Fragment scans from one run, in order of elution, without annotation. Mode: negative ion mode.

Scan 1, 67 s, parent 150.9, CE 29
MAJOR [> 30 %] at m/z 151.0.
MODERATE [10–30 %] at m/z 99.9.
MINOR [≤ 10 %] at m/z 135.8 / 132.9 / 131.8 / 130.9 / 123.1 / 122.0 / 121.0 / 118.9 / 100.8 / 98.9 / 88.8.

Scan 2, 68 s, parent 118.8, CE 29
MAJOR [> 30 %] at m/z 118.8 / 74.7.
MODERATE [10–30 %] at m/z 100.8 / 73.8.
MINOR [≤ 10 %] at m/z 100.1 / 90.8 / 89.6 / 83.1 / 72.9 / 58.8.

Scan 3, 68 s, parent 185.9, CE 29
MAJOR [> 30 %] at m/z 167.9 / 166.9 / 166.2 / 147.8 / 147.0 / 141.1 / 135.1 / 124.9 / 123.8.
MODERATE [10–30 %] at m/z 168.9 / 154.9 / 146.0 / 142.0 / 139.9 / 122.8 / 121.8 / 116.0 / 93.8 / 92.9 / 91.9 / 90.9.
MINOR [≤ 10 %] at m/z 186.2 / 164.9 / 153.8 / 149.0 / 135.8 / 89.8 / 88.9.

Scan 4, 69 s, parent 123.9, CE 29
MAJOR [> 30 %] at m/z 79.6 / 61.6.
MODERATE [10–30 %] at m/z 123.9.
MINOR [≤ 10 %] at m/z 105.9 / 104.8 / 103.8 / 91.8 / 78.7 / 59.7.

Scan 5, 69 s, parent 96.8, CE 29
MAJOR [> 30 %] at m/z 96.7.
MINOR [≤ 10 %] at m/z 52.8.

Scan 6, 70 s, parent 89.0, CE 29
MAJOR [> 30 %] at m/z 88.7.
MINOR [≤ 10 %] at m/z 71.0.

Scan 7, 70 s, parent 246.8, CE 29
MAJOR [> 30 %] at m/z 202.9 / 160.9.

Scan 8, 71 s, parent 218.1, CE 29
MAJOR [> 30 %] at m/z 120.9.

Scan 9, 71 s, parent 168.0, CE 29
MAJOR [> 30 %] at m/z 147.9 / 123.8.
MINOR [≤ 10 %] at m/z 148.8 / 118.0.

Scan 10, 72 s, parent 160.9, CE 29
MAJOR [> 30 %] at m/z 116.8.
MINOR [≤ 10 %] at m/z 161.0 / 142.9 / 132.8 / 130.8 / 129.9 / 115.0 / 112.9 / 100.8 / 98.9 / 96.9 / 88.8 / 84.8 / 72.9 / 58.8.

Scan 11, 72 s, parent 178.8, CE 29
MAJOR [> 30 %] at m/z 163.0 / 160.9 / 134.7.
MODERATE [10–30 %] at m/z 142.9 / 118.9 / 88.7.
MINOR [≤ 10 %] at m/z 178.4 / 158.9 / 150.1 / 149.0 / 140.9 / 135.9 / 130.9 / 116.7 / 112.8 / 106.7 / 101.0 / 92.8 / 86.9 / 71.8 / 70.9.

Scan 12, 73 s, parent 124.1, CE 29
MAJOR [> 30 %] at m/z 79.7 / 61.7.
MODERATE [10–30 %] at m/z 79.1.
MINOR [≤ 10 %] at m/z 123.8 / 105.9 / 104.9 / 103.7 / 92.8 / 78.0.

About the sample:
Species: Nicotiana tabacum
Strain: White Burley
Material: leaf
Method: LC-MS negative ion mode, Thermo LTQ
Dataset: M-CMV infected Nicotiana tabacum
Accession: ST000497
